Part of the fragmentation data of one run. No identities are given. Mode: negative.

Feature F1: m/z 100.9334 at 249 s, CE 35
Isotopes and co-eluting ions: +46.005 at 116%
60.049   1000
66.032   960
77.919   908
77.929   885

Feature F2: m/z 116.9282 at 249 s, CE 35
116.928   1000
99.925   890

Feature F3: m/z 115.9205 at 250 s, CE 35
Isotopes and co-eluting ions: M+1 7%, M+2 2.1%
115.920   1000
99.925   959
98.024   45

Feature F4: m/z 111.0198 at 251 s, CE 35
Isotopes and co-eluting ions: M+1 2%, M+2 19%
111.019   1000
78.959   538
51.002   99

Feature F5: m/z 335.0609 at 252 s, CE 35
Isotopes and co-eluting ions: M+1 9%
135.030   1000
267.072   852

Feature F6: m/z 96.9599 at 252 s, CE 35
78.958   1000
96.959   364
79.957   137

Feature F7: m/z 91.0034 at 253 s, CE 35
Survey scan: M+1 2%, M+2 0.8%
83.970   1000
63.891   912

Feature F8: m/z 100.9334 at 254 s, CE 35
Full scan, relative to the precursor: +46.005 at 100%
50.521   1000
79.041   789

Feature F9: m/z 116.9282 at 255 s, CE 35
116.928   1000
99.925   834

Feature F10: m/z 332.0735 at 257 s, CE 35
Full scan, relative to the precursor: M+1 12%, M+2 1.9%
61.988   1000
98.060   684
252.941   458
186.124   442
85.990   392
280.953   379
260.981   368
58.975   332

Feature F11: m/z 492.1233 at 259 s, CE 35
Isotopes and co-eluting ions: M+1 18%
135.030   1000
150.041   890
429.123   846
61.988   813
446.139   359
115.947   249
91.909   238
141.871   222
393.823   220
153.864   210
80.042   206
89.986   197
83.971   194
146.907   171

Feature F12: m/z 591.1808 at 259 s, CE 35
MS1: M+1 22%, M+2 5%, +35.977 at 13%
135.030   1000
591.176   340
92.025   61

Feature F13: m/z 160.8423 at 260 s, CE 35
160.841   1000
116.928   122
142.924   28
99.925   13
88.938   9
88.000   8

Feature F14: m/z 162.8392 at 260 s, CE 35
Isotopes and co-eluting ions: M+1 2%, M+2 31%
162.838   1000
90.617   12
85.826   11
143.853   11

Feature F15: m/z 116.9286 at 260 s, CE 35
116.928   1000
99.925   917
73.029   64

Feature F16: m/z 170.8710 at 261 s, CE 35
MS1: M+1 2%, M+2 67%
126.880   1000
78.958   49

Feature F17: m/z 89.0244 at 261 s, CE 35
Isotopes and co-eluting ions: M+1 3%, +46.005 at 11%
89.024   1000
87.008   16

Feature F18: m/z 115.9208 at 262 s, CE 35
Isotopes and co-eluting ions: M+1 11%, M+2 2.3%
99.925   1000
115.920   912
98.024   124
107.898   55

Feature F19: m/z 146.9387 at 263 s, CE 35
61.988   1000
89.024   314
117.865   160
125.050   150

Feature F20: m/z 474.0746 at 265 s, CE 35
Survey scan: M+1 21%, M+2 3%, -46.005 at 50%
265.003   1000
218.998   376
221.013   170
126.935   110
237.008   107
175.008   68
145.930   59
382.061   58
101.940   43
216.982   40

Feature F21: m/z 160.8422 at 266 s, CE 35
160.841   1000
116.928   971
142.924   144
83.088   57
80.034   55
131.074   55
149.963   53
138.902   51

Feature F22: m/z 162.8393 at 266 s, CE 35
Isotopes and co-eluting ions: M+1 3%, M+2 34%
162.838   1000
52.981   75
62.042   72
161.167   70
73.031   68
50.068   62

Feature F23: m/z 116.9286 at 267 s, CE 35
116.928   1000
99.925   905
73.029   62

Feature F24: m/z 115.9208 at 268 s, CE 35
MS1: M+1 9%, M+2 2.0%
115.920   1000
99.925   916
73.014   47
65.086   47

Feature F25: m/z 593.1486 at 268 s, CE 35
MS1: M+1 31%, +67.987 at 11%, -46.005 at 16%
384.076   1000
265.003   423
218.998   195
221.013   97
126.936   72
237.008   55
382.059   46

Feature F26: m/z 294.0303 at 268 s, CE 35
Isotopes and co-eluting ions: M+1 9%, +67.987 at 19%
294.028   1000
173.971   978
164.071   884
127.966   619
147.044   568
124.007   261
255.964   79
72.008   73
118.966   52
101.939   51
155.960   48
256.074   47
190.188   45

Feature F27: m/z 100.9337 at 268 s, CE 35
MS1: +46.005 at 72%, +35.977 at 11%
58.659   1000
97.375   966
50.572   951
61.189   888
64.691   870
63.754   799
73.891   782
96.413   737
58.801   673

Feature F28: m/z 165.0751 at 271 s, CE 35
96.969   1000
78.958   991
96.960   603
148.048   293
136.931   165
165.074   144
108.937   68

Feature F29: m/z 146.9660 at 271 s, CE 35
61.988   1000
102.931   246
89.024   190
94.000   108
58.037   104

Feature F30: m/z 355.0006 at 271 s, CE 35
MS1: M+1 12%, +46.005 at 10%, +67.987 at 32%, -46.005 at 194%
101.940   1000
145.930   977
114.055   207
88.040   44
181.097   43

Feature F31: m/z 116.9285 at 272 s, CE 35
116.928   1000
99.925   963

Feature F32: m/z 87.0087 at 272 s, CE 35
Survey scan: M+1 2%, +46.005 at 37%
87.008   1000
55.820   275
60.655   269

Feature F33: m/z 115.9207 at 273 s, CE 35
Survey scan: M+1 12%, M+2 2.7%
99.925   1000
115.920   983
77.236   46
60.507   44
74.471   42

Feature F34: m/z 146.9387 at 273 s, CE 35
61.988   1000
102.931   213
102.948   201
66.931   101

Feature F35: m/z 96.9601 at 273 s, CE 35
78.958   1000
96.959   207
79.957   76

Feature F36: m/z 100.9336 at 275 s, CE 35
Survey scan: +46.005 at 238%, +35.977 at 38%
61.184   1000
58.822   999
61.369   987
88.815   977
77.437   974
82.631   921
51.873   855
53.308   841
54.095   822

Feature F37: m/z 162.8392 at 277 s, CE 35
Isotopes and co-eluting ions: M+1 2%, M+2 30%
162.838   1000
145.890   95
119.050   91
87.018   76
158.900   76
84.998   75

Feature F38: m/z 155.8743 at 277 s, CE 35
155.873   1000
148.811   233
148.818   155
53.907   111

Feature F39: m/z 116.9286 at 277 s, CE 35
116.928   1000
99.925   986
73.029   46

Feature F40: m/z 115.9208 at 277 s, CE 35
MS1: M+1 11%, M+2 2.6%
99.925   1000
115.920   895

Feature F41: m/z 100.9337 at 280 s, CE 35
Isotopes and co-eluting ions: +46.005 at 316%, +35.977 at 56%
63.742   1000
59.435   816
53.121   774
86.703   770
54.565   762
60.076   756
50.603   741

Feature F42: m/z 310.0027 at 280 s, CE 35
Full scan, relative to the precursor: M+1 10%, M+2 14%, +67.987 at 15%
220.006   1000
263.995   533
127.943   248
151.896   239
197.901   152
282.004   150
165.886   131
241.891   121
83.954   110
128.951   103
271.945   81
194.856   79
132.029   77
102.049   75
159.992   75

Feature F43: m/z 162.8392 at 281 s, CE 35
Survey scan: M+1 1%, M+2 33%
162.838   1000
72.938   56
157.871   56

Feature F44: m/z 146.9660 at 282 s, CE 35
61.988   1000
102.948   229
89.024   194
100.933   99
102.931   92
62.928   87
146.965   85
100.852   79
52.923   75
70.926   73

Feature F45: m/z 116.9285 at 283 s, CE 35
116.928   1000
99.925   959

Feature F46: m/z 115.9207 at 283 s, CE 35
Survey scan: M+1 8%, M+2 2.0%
99.925   1000
115.920   940
82.099   51
80.055   40

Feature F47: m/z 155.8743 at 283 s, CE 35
155.873   1000
152.166   82
101.873   81
112.068   73

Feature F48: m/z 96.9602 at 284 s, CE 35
78.958   1000
96.959   282
79.957   100

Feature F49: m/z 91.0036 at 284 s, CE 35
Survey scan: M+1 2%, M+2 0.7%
52.924   1000
50.308   871
58.428   841
75.484   811
60.851   791
73.630   758
58.028   742

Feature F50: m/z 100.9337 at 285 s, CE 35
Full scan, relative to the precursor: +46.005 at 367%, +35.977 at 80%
67.530   1000
74.694   982
50.382   974
82.322   939
64.721   932
84.091   912
50.884   867

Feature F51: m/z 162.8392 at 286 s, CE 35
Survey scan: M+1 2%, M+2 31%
162.838   1000
88.945   48
144.989   44
82.092   44
58.911   43
150.997   42

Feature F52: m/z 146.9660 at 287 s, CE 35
61.988   1000
102.948   300
89.024   149
102.931   139
75.075   76
122.970   70
53.051   66
63.967   64

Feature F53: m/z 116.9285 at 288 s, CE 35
116.928   1000
99.925   955

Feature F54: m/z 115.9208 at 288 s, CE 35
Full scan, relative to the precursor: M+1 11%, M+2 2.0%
99.925   1000
115.920   927

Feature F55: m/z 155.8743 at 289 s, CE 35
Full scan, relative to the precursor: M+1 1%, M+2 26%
155.873   1000
121.999   54
77.089   51
66.970   48

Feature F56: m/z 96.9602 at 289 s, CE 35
78.958   1000
96.959   293
79.957   106

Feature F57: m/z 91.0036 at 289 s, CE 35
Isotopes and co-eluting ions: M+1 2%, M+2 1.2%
68.913   1000
61.928   971
67.058   924

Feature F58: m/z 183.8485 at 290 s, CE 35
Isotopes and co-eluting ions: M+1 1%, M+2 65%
183.847   1000
173.470   739
78.959   216
120.607   177
87.440   166
91.606   153
94.847   152
108.172   151
73.470   150
78.969   144
89.769   142
50.563   136

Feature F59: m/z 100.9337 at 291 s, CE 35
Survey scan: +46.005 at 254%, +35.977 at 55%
90.277   1000
76.837   903
70.043   867
74.775   822
52.661   793

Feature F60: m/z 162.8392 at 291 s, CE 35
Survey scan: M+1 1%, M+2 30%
162.838   1000
115.016   37
120.943   34
92.103   33

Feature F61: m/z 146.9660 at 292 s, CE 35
61.988   1000
102.948   243
89.024   165
102.931   119
75.980   58
50.983   55

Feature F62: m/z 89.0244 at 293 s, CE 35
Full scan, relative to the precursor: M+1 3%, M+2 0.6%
89.024   1000
87.008   17

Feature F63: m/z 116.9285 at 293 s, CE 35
116.928   1000
99.925   960

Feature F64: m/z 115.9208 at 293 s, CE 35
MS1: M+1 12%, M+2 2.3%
99.925   1000
115.920   833
98.024   67

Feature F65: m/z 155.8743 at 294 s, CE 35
155.873   1000
66.052   100
106.056   96
73.901   94
129.031   94

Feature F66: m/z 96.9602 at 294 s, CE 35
78.958   1000
96.959   330
79.957   100

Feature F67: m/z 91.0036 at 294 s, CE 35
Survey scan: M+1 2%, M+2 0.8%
50.287   1000
56.257   962
53.014   960
56.125   935
68.679   927
69.102   908
65.303   885
50.281   842

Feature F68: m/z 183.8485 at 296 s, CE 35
173.467   1000
183.847   501
107.593   133
76.244   130
143.764   130
100.229   128
85.260   126
66.372   125
153.544   124
65.786   122
101.247   121
73.477   115
56.555   113
58.876   107
98.656   105
80.312   104
62.144   96

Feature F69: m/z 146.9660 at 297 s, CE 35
61.988   1000
102.948   179
102.931   151
89.024   150
146.965   67
127.866   62
53.994   62
62.074   51

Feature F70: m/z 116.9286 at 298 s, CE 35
99.925   1000
116.928   969

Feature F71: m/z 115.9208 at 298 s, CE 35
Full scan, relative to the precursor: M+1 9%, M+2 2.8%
115.920   1000
99.925   926

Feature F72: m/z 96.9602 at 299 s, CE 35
78.958   1000
96.959   338
79.957   109

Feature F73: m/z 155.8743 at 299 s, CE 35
155.873   1000
114.055   197
148.806   189
148.815   145

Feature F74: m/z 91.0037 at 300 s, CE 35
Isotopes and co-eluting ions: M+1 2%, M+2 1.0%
75.937   1000
69.781   890
66.359   888
73.814   886
62.414   846
79.171   825
63.434   804
83.162   755

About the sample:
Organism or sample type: Homo sapiens
Mass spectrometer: Thermo Fusion Tribrid Orbitrap
Study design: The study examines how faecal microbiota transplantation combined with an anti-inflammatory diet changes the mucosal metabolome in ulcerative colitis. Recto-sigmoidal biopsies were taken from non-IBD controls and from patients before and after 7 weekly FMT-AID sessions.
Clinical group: non-IBD control
Material: colon biopsy
Treatment: none (non-IBD control)
Sample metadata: sample source: Biopsy; chromatography: Reversed phase; ACQUITY UPLC CSH C18 (100 x 1 mm, 1.7 um)
Study: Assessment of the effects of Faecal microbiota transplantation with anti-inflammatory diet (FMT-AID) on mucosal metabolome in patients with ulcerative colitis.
